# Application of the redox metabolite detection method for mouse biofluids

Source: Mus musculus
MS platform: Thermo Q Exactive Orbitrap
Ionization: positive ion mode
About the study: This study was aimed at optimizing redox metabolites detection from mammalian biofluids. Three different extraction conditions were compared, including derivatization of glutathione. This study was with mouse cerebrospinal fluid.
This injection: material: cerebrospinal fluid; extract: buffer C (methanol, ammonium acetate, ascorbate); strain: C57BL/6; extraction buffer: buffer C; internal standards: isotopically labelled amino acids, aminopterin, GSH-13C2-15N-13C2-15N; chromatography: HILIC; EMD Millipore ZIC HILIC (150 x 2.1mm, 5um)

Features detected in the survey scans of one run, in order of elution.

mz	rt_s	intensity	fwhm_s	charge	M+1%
166.046	755	2.1e4	18	-	-
127.112	755	2.0e4	15	-	-
75.093	755	2.0e4	9	-	-
166.064	755	2.0e4	24	-	-
138.091	758	3.3e4	48	-	-
460.269	758	3.0e4	11	-	-
120.065	758	2.5e4	15	-	-
195.974	758	2.3e4	11	-	-
252.123	758	2.2e4	28	-	-
493.407	758	2.2e4	11	-	-
152.071	758	2.2e4	15	-	-
614.482	758	2.1e4	11	-	-
131.086	758	1.9e4	18	-	-
401.103	760	4.2e4	24	-	-
159.149	760	3.4e4	37	-	-
137.984	760	3.0e4	37	-	-
184.943	760	2.9e4	18	-	-
535.264	760	2.8e4	28	-	-
127.075	760	2.4e4	20	-	-
316.188	760	2.3e4	9	-	-
98.984	762	5.4e4	55	-	-
225.196	762	2.8e4	18	-	-
107.070	762	2.5e4	13	-	-
208.191	762	2.2e4	26	-	-
140.118	762	2.0e4	13	-	-
220.177	762	1.9e4	11	-	-
340.267	764	3.5e4	37	-	-
156.077	764	3.1e4	18	-	-
118.068	764	3.0e4	11	-	-
206.067	764	2.8e4	53	-	-
162.961	764	2.6e4	11	-	-
116.107	764	2.5e4	22	-	-
327.252	764	2.2e4	13	-	-
297.057	764	2.1e4	13	-	-
156.102	764	2.0e4	13	-	-
415.042	766	4.3e4	55	-	-
472.339	766	2.3e4	18	-	-
211.169	766	2.3e4	24	-	-
140.959	766	2.1e4	13	-	-
380.336	766	2.0e4	11	-	-
297.960	769	3.1e4	28	-	-
253.180	769	3.1e4	15	-	-
252.159	769	2.8e4	44	-	-
197.008	769	2.8e4	39	-	-
210.196	769	2.3e4	11	-	-
180.044	769	2.3e4	11	-	-
240.096	769	2.1e4	20	-	-
759.219	769	2.0e4	11	-	-
185.154	769	2.0e4	9	-	-
170.129	769	1.9e4	9	-	-
133.097	771	4.9e4	24	-	-
121.040	771	4.4e4	123	-	-
664.461	771	3.6e4	53	-	-
394.352	771	2.8e4	11	-	-
170.117	771	2.7e4	28	-	-
408.272	771	2.7e4	46	-	-
170.165	771	2.5e4	15	-	-
220.133	771	2.5e4	9	-	-
158.118	771	2.2e4	37	-	-
242.985	771	2.2e4	26	-	-
760.219	771	2.0e4	11	-	-
181.122	771	1.9e4	9	-	-
139.018	773	1.3e5	39	-	-
116.071	773	7.1e4	33	-	-
373.037	773	3.2e4	13	-	-
240.142	773	3.1e4	66	-	-
193.122	773	2.3e4	9	-	-
220.925	773	2.0e4	18	-	-
542.087	775	1.1e5	22	-	-
231.097	775	1.1e5	9	-	-
441.162	775	6.1e4	26	-	-
177.039	775	6.0e4	28	-	-
368.082	775	3.2e4	13	-	-
117.102	775	2.9e4	37	-	-
465.376	775	2.8e4	37	-	-
101.107	775	1.9e4	9	-	-
369.053	777	9.3e4	15	-	-
564.068	777	4.6e4	22	-	-
424.363	777	3.1e4	57	-	-
332.005	777	3.0e4	61	-	-
178.123	777	2.6e4	24	-	-
351.937	777	2.2e4	13	-	-
251.070	777	2.1e4	26	-	-
252.123	777	2.0e4	9	-	-
115.087	779	3.1e4	20	-	-
391.035	779	2.6e4	13	-	-
139.075	779	2.5e4	44	-	-
166.064	779	2.5e4	15	-	-
211.169	779	2.4e4	13	-	-
247.227	779	2.4e4	13	-	-
305.268	779	2.0e4	26	-	-
173.154	779	2.0e4	9	-	-
154.134	779	2.0e4	15	-	-
82.014	782	5.3e4	467	-	-
350.326	782	4.1e4	18	-	-
374.062	782	3.1e4	74	-	-
107.070	782	2.8e4	39	-	-
162.099	782	2.8e4	28	-	-
521.381	782	2.8e4	24	-	-
141.139	782	2.5e4	18	-	-
183.102	782	2.4e4	33	-	-
200.201	782	2.2e4	9	-	-
112.039	782	2.1e4	18	-	-
336.310	782	2.1e4	9	-	-
220.133	782	2.1e4	13	-	-
153.127	782	2.0e4	22	-	-
144.066	784	5.2e4	55	-	-
74.098	784	3.9e4	18	-	-
488.300	784	3.3e4	42	-	-
143.082	784	2.9e4	24	-	-
230.140	784	2.1e4	24	-	-
366.066	784	2.0e4	15	-	-
129.102	784	1.9e4	11	-	-
143.107	786	3.3e4	88	-	-
122.060	786	2.9e4	18	-	-
274.994	786	2.3e4	18	-	-
246.001	786	1.8e4	9	-	-
178.131	788	3.2e4	11	-	-
437.345	788	3.1e4	9	-	-
143.118	788	2.9e4	15	-	-
244.190	788	2.7e4	31	-	-
580.322	788	2.6e4	24	-	-
220.919	788	2.5e4	22	-	-
75.093	788	2.3e4	18	-	-
278.269	788	2.0e4	15	-	-
184.108	790	5.7e4	59	-	-
526.431	790	3.7e4	59	-	-
101.060	790	3.5e4	70	-	-
256.263	790	3.4e4	94	-	-
415.211	790	3.2e4	64	-	-
535.264	790	3.0e4	22	-	-
225.196	790	2.9e4	15	-	-
250.051	790	2.8e4	15	-	-
172.097	790	2.6e4	11	-	-
101.071	790	2.4e4	24	-	-
312.167	790	2.4e4	50	-	-
115.123	790	2.3e4	9	-	-
362.211	790	2.2e4	13	-	-
375.937	790	2.1e4	9	-	-
127.112	790	2.1e4	15	-	-
445.119	790	1.9e4	15	-	-
113.071	790	1.9e4	11	-	-
144.102	793	3.4e4	24	-	-
190.050	793	3.1e4	114	-	-
287.221	793	2.7e4	61	-	-
123.080	793	2.6e4	22	-	-
261.121	793	2.3e4	24	-	-
180.044	793	2.1e4	9	-	-
314.146	793	1.9e4	11	-	-
164.930	795	6.0e4	124	-	-
128.071	795	2.8e4	66	-	-
160.181	795	2.8e4	39	-	-
140.959	795	2.6e4	24	-	-
612.181	795	2.5e4	18	-	-
189.135	797	3.6e4	20	-	-
109.101	797	2.8e4	26	-	-
186.185	797	2.8e4	20	-	-
220.182	797	1.9e4	13	-	-
159.149	799	2.8e4	22	-	-
327.253	799	2.6e4	37	-	-
168.138	799	2.5e4	22	-	-
274.910	799	2.4e4	26	-	-
217.107	799	2.3e4	11	-	-
203.223	799	2.1e4	13	-	-
217.950	799	2.1e4	20	-	-
181.122	799	2.1e4	15	-	-
211.169	799	2.1e4	9	-	-
169.122	801	3.2e4	70	-	-
188.129	801	2.3e4	18	-	-
260.912	801	2.0e4	11	-	-
161.128	804	1.2e5	22	-	-
98.984	804	5.7e4	92	-	-
132.077	804	3.3e4	13	-	-
140.118	804	3.0e4	22	-	-
240.096	804	2.7e4	33	-	-
244.933	804	2.7e4	66	-	-
72.081	804	2.7e4	11	-	-
172.097	804	2.5e4	13	-	-
185.117	804	2.5e4	22	-	-
195.974	804	2.1e4	20	-	-
157.122	804	2.0e4	35	-	-
224.186	804	2.0e4	9	-	-
74.060	806	3.5e4	81	-	-
231.097	806	3.3e4	9	-	-
375.937	806	2.9e4	26	-	-
127.075	806	2.6e4	35	-	-
123.080	806	2.3e4	20	-	-
251.046	806	2.0e4	18	-	-
190.035	806	2.0e4	11	-	-
226.159	808	3.2e4	31	-	-
223.063	808	2.7e4	59	-	-
118.068	808	2.6e4	28	-	-
139.018	810	1.2e5	24	-	-
369.054	810	7.1e4	18	-	-
197.017	810	3.6e4	53	-	-
521.381	810	2.5e4	33	-	-
183.149	810	2.4e4	11	-	-
208.191	810	2.2e4	20	-	-
400.254	810	2.1e4	9	-	-
305.268	810	2.0e4	20	-	-
488.358	812	3.9e4	125	-	-
391.035	812	3.7e4	18	-	-
160.181	812	3.5e4	22	-	-
198.112	812	3.3e4	77	-	-
488.300	812	3.1e4	49	-	-
612.181	812	3.0e4	13	-	-
277.179	812	2.8e4	15	-	-
164.128	812	2.5e4	28	-	-
153.127	812	2.4e4	11	-	-
233.967	812	2.4e4	18	-	-
166.046	812	2.4e4	9	-	-
124.112	812	2.2e4	24	-	-
493.349	812	2.0e4	28	-	-
170.118	812	2.0e4	13	-	-
280.162	812	1.9e4	11	-	-
308.279	812	1.9e4	11	-	-
464.143	814	3.3e4	48	-	-
415.211	814	3.1e4	193	-	-
468.389	814	2.9e4	11	-	-
158.117	814	2.7e4	9	-	-
139.087	814	2.3e4	150	-	-
257.967	814	2.3e4	9	-	-
186.912	814	2.1e4	15	-	-
173.201	814	2.0e4	15	-	-
137.984	817	3.7e4	33	-	-
357.282	817	2.9e4	28	-	-
208.093	817	2.5e4	9	-	-
120.024	817	2.5e4	11	-	-
317.149	817	2.2e4	11	-	-
253.179	819	3.0e4	28	-	-
294.205	819	2.3e4	9	-	-
203.103	821	1.3e5	7	-	-
249.108	821	1.3e5	9	-	-
186.149	821	5.7e4	49	-	-
132.077	821	5.5e4	9	-	-
111.055	821	3.9e4	26	-	-
104.107	821	3.2e4	18	-	-
570.456	821	2.9e4	24	-	-
115.123	821	2.8e4	18	-	-
142.086	821	2.8e4	13	-	-
115.112	821	2.6e4	13	-	-
437.345	821	2.6e4	13	-	-
182.165	821	2.4e4	18	-	-
408.272	821	2.4e4	11	-	-
126.103	821	2.4e4	33	-	-
203.223	821	2.4e4	11	-	-
156.077	821	2.2e4	15	-	-
143.081	821	2.0e4	9	-	-
203.956	823	3.6e4	307	-	-
125.096	823	3.3e4	35	-	-
178.131	823	2.8e4	9	-	-
188.129	823	2.6e4	13	-	-
336.310	823	2.3e4	11	-	-
120.044	823	2.3e4	22	-	-
129.066	823	2.2e4	15	-	-
157.086	823	2.0e4	13	-	-
139.075	825	2.6e4	24	-	-
153.102	825	2.4e4	15	-	-
140.959	825	2.4e4	9	-	-
472.339	825	2.3e4	22	-	-
223.063	825	2.2e4	20	-	-
247.227	825	2.2e4	11	-	-
111.117	825	2.0e4	15	-	-
139.018	828	1.0e5	9	-	-
261.121	828	2.5e4	13	-	-
220.182	828	2.5e4	11	-	-
166.046	828	2.0e4	13	-	-
79.021	828	1.9e4	11	-	-
316.188	830	3.4e4	59	-	-
158.173	830	2.8e4	70	-	-
759.220	830	2.7e4	188	-	-
141.139	830	2.3e4	13	-	-
178.035	830	2.3e4	9	-	-
138.103	832	2.2e4	9	-	-
664.461	834	4.3e4	125	-	-
252.159	834	3.8e4	185	-	-
394.352	834	2.9e4	73	-	-
366.066	834	2.4e4	20	-	-
277.179	834	2.4e4	223	-	-
448.349	834	2.2e4	9	-	-
208.093	834	2.1e4	13	-	-
457.157	836	2.1e4	20	-	-
172.097	839	3.3e4	263	-	-
215.164	839	2.1e4	60	-	-
139.018	841	1.2e5	25	-	-
170.129	841	2.0e4	13	-	-
557.246	842	4.8e4	115	-	-
358.200	842	2.6e4	16	-	-
424.363	842	2.5e4	21	-	-
308.279	842	2.5e4	35	-	-
242.914	842	2.1e4	44	-	-
131.090	844	6.6e4	22	-	-
231.069	844	5.0e4	19	-	-
209.075	844	4.2e4	21	-	-
355.154	844	3.2e4	91	-	-
327.078	844	3.0e4	105	-	-
266.078	844	2.8e4	20	-	-
267.113	844	2.6e4	20	-	-
223.096	844	2.4e4	28	-	-
225.072	844	2.2e4	11	-	-
162.099	844	2.1e4	31	-	-
251.135	844	1.9e4	14	-	-
199.091	845	3.9e4	22	-	-
185.154	845	2.3e4	29	-	-
327.253	845	2.0e4	29	-	-
154.050	845	2.0e4	14	-	-
550.217	845	2.0e4	18	-	-
226.086	847	2.6e4	18	-	-
131.086	847	2.4e4	44	-	-
297.040	847	2.0e4	26	-	-
169.095	848	7.7e4	19	-	-
117.139	848	6.1e4	261	-	-
129.102	848	5.9e4	26	-	-
84.081	848	4.8e4	22	-	-
154.123	848	4.7e4	24	-	-
191.103	848	3.7e4	23	-	-
247.165	848	2.8e4	42	-	-
184.108	848	2.7e4	25	-	-
230.140	848	2.4e4	37	-	-
123.080	848	2.2e4	32	-	-
261.121	848	2.2e4	32	-	-
141.102	848	2.1e4	29	-	-
137.096	848	2.0e4	97	-	-
191.077	850	1.2e5	26	-	-
488.358	850	4.3e4	116	-	-
225.052	850	2.5e4	18	-	-
186.185	850	2.4e4	102	-	-
309.227	850	2.4e4	36	-	-
251.046	850	2.4e4	50	-	-
250.051	850	2.2e4	22	-	-
187.133	850	2.1e4	16	-	-
239.083	850	2.1e4	12	-	-
109.076	850	2.0e4	8	-	-
217.107	850	2.0e4	23	-	-
177.109	851	2.5e4	18	-	-
177.112	851	2.4e4	11	-	-
115.075	851	2.2e4	76	-	-
262.165	851	2.1e4	14	-	-
101.071	853	2.8e4	28	-	-
143.082	853	2.3e4	44	-	-
247.184	853	2.1e4	18	-	-
180.044	853	1.9e4	32	-	-
143.048	853	1.9e4	12	-	-
368.424	854	3.0e4	45	-	-
121.101	854	1.9e4	18	-	-
400.305	854	1.9e4	23	-	-
279.180	854	1.9e4	15	-	-
179.064	856	3.0e4	216	-	-
202.069	856	2.6e4	20	-	-
181.122	856	2.6e4	31	-	-
99.055	856	2.1e4	21	-	-
362.211	856	2.0e4	18	-	-
156.077	856	2.0e4	34	-	-
84.044	856	1.9e4	27	-	-
614.482	856	1.9e4	30	-	-
83.060	857	4.7e4	50	-	-
380.336	857	2.7e4	18	-	-
468.389	857	2.6e4	79	-	-
191.128	857	2.1e4	14	-	-
113.071	857	1.9e4	9	-	-
150.091	857	1.9e4	15	-	-
87.044	857	1.9e4	21	-	-
129.139	859	2.3e4	20	-	-
159.157	859	2.1e4	42	-	-
241.059	860	1.9e4	14	-	-
253.180	862	4.2e4	29	-	-
225.196	862	2.7e4	62	-	-
234.149	862	2.6e4	62	-	-
314.147	862	2.5e4	194	-	-
73.076	862	2.1e4	12	-	-
200.128	862	1.9e4	29	-	-
249.108	863	1.1e5	9	-	-
203.103	863	1.1e5	6	-	-
221.003	863	5.4e4	6	-	-
380.241	863	2.9e4	75	-	-
138.103	863	2.8e4	42	-	-
232.043	863	2.5e4	42	-	-
122.060	863	2.4e4	44	-	-
180.087	863	2.4e4	36	-	-
512.415	863	2.4e4	36	-	-
155.081	863	2.3e4	52	-	-
153.066	863	2.1e4	8	-	-
88.112	863	2.0e4	27	-	-
74.079	865	2.2e4	35	-	-
405.300	865	2.0e4	32	-	-
230.175	866	2.4e4	47	-	-
153.127	866	2.0e4	24	-	-
121.076	868	2.9e4	66	-	-
180.159	868	2.5e4	45	-	-
539.163	868	1.8e4	14	-	-
444.331	869	2.6e4	36	-	-
212.164	869	2.5e4	67	-	-
221.074	869	2.1e4	20	-	-
195.138	869	2.0e4	11	-	-
520.435	869	1.9e4	17	-	-
448.290	871	3.7e4	213	-	-
160.181	871	3.2e4	179	-	-
460.269	871	2.6e4	62	-	-
220.177	871	2.6e4	296	-	-
115.112	871	2.5e4	54	-	-
